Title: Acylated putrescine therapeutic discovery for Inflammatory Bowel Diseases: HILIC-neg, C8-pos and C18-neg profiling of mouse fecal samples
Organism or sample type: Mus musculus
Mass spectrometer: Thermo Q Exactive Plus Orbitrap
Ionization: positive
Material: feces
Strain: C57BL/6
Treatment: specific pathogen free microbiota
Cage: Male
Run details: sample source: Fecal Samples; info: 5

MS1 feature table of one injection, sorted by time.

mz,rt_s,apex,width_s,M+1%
399.362,376,1.5e6,3,30
434.399,376,1.0e6,4,36
266.172,376,9.9e5,6,-
556.405,376,5.9e5,7,30
227.200,376,7.8e5,4,-
654.809,376,4.6e5,7,74
669.485,376,4.5e5,6,69
381.351,376,4.3e5,3,-
745.554,376,4.3e5,6,35
369.230,376,4.1e5,5,-
683.825,376,3.9e5,5,-
607.497,377,1.8e6,3,-
285.298,377,1.2e6,32,-
405.300,377,8.6e5,7,24
239.200,377,7.6e5,4,-
347.234,377,5.1e5,6,-
225.185,377,4.9e5,4,-
803.578,377,3.7e5,6,49
391.213,377,1.2e6,5,-
256.227,377,5.5e5,5,-
253.216,377,7.1e5,4,20
530.457,377,4.9e5,4,34
341.236,377,3.7e5,4,-
329.242,378,1.8e6,3,18
425.377,378,1.3e6,7,35
629.479,378,1.2e6,4,49
608.501,378,6.4e5,4,22
355.252,378,5.6e5,6,26
640.133,378,5.4e5,7,66
323.226,378,1.1e6,5,-
306.277,378,9.1e5,25,-
354.269,378,7.5e5,28,14
654.474,378,5.2e5,7,-
405.229,378,4.3e5,5,26
781.563,378,4.0e5,6,-
444.383,378,1.3e6,5,31
383.246,378,7.9e5,5,-
432.383,378,6.4e5,7,37
542.064,378,4.5e5,7,55
278.245,378,4.1e5,24,-
597.449,378,4.0e5,4,28
723.541,378,1.1e6,10,-
746.056,379,3.6e5,7,-
337.307,379,1.5e6,4,18
625.123,379,5.1e5,7,108
541.730,379,4.5e5,8,-
804.079,379,3.5e5,6,-
343.320,380,1.2e6,4,-
360.347,380,4.3e5,4,24
724.043,380,1.0e6,9,46
363.366,380,8.1e5,4,12
639.798,380,5.2e5,7,-
376.378,381,6.3e5,4,28
610.447,381,5.9e5,5,89
383.367,381,7.6e5,5,31
663.804,381,3.7e5,7,108
595.772,381,5.2e5,7,-
460.415,382,6.4e5,5,29
580.400,382,6.2e5,3,38
465.370,382,8.1e5,5,31
334.308,382,6.8e5,4,23
411.362,382,6.2e5,5,30
596.106,382,5.3e5,6,-
649.129,383,4.7e5,7,118
581.096,383,4.2e5,8,83
635.122,383,3.7e5,7,-
566.756,383,3.5e5,6,-
634.453,384,5.7e5,8,90
620.112,384,5.4e5,8,62
441.334,385,6.1e5,4,32
436.378,385,5.6e5,4,28
566.421,385,4.9e5,6,-
449.154,385,3.7e5,8,26
419.352,385,4.5e5,4,33
238.067,385,3.5e5,28,-
703.508,385,4.8e5,7,18
585.431,385,1.0e6,4,47
619.778,385,5.9e5,7,-
376.321,385,4.6e5,4,29
613.386,385,3.6e5,4,47
818.601,386,3.7e5,6,95
703.171,386,3.9e5,6,38
396.370,386,4.6e5,6,-
349.241,386,4.4e5,4,-
467.329,386,5.5e5,3,28
605.103,386,5.1e5,7,116
417.229,386,4.1e5,4,-
590.762,387,5.5e5,7,-
688.496,387,5.3e5,7,112
395.367,387,1.4e6,5,-
879.720,387,6.4e5,3,78
664.437,387,5.6e5,4,50
391.318,387,6.4e5,4,24
494.360,387,7.6e5,4,31
474.430,387,7.4e5,5,-
673.821,387,6.5e5,6,112
591.097,387,3.5e5,5,-
659.481,388,6.9e5,9,14
575.752,388,6.2e5,6,94
934.746,388,5.8e5,3,64
788.689,388,1.8e6,4,58
718.632,388,4.0e5,7,71
393.333,389,7.1e5,5,26
590.427,389,6.2e5,9,29
796.590,389,4.4e5,7,51
645.139,389,5.5e5,6,-
436.415,389,8.6e5,5,37
561.412,389,5.7e5,7,-
774.575,389,5.4e5,8,95
855.113,389,4.0e5,2,52
732.661,389,3.6e5,3,53
446.399,389,1.6e6,6,36
396.394,389,1.4e6,5,-
507.719,389,6.8e5,7,-
759.672,389,6.5e5,3,58
659.145,389,6.5e5,7,37
797.090,389,4.4e5,6,-
683.152,389,4.0e5,8,-
573.406,390,1.4e6,6,42
753.064,390,1.2e6,10,60
723.600,390,1.0e6,3,54
766.706,390,6.5e5,3,54
397.379,390,4.3e5,4,-
303.304,390,4.2e5,5,-
282.279,390,3.6e5,5,-
644.469,390,7.8e5,7,113
496.376,390,6.0e5,4,34
561.077,390,5.3e5,8,-
832.599,390,4.5e5,6,76
790.699,390,4.4e5,6,-
659.815,390,4.3e5,9,-
621.629,390,6.1e5,5,46
568.913,390,3.8e5,7,-
752.562,390,1.7e6,8,43
427.357,390,7.3e5,8,-
778.632,390,6.5e5,6,61
546.736,390,4.3e5,5,58
775.578,390,3.8e5,6,-
754.067,391,3.6e5,5,-
508.054,391,5.2e5,9,55
630.463,391,4.4e5,8,-
681.650,391,2.0e6,4,45
630.129,391,9.3e5,6,-
449.418,391,6.4e5,4,-
669.146,391,4.4e5,5,-
411.336,391,3.9e5,3,-
453.370,391,1.1e6,5,33
724.682,391,5.6e5,3,50
615.788,391,4.7e5,7,-
448.415,392,1.7e6,4,-
615.455,392,9.0e5,7,-
683.486,392,6.0e5,5,-
295.300,392,5.3e5,4,23
443.388,392,5.2e5,6,-
413.377,392,2.1e6,4,33
795.668,392,1.4e6,3,47
335.294,392,1.3e6,4,27
418.389,392,1.1e6,4,31
629.794,392,8.3e5,6,-
601.113,392,3.9e5,7,-
839.710,392,3.5e5,3,63
444.384,393,4.5e5,4,-
557.403,393,3.6e5,6,-
668.476,393,5.6e5,4,-
425.303,393,1.3e6,5,-
398.363,393,9.0e5,5,-
615.119,393,6.5e5,7,-
654.135,393,5.0e5,6,-
891.649,393,4.1e5,4,-
568.662,393,3.9e5,5,-
600.445,394,7.4e5,6,101
639.125,394,7.4e5,6,-
752.205,394,4.2e5,7,-
971.752,394,7.3e5,3,66
585.769,394,6.3e5,9,100
737.530,394,4.6e5,7,75
654.470,394,3.7e5,5,-
922.747,394,7.2e5,5,66
546.400,394,6.0e5,11,-
668.811,394,6.0e5,5,-
639.795,394,4.4e5,4,-
653.800,394,6.0e5,6,-
869.636,394,4.8e5,6,77
245.226,395,5.7e5,4,22
601.386,395,5.2e5,5,47
798.494,395,4.9e5,5,50
737.194,395,4.4e5,6,37
345.276,395,1.6e6,5,25
708.179,395,7.5e5,7,-
722.520,395,5.2e5,5,110
388.341,395,4.5e5,3,29
354.336,396,6.9e5,4,-
624.784,396,5.6e5,8,60
639.460,396,5.5e5,6,-
847.622,396,4.1e5,9,104
351.323,397,6.8e5,6,-
571.093,397,5.0e5,8,-
433.308,397,1.5e6,4,35
450.358,397,1.1e6,11,-
409.310,397,1.1e6,7,-
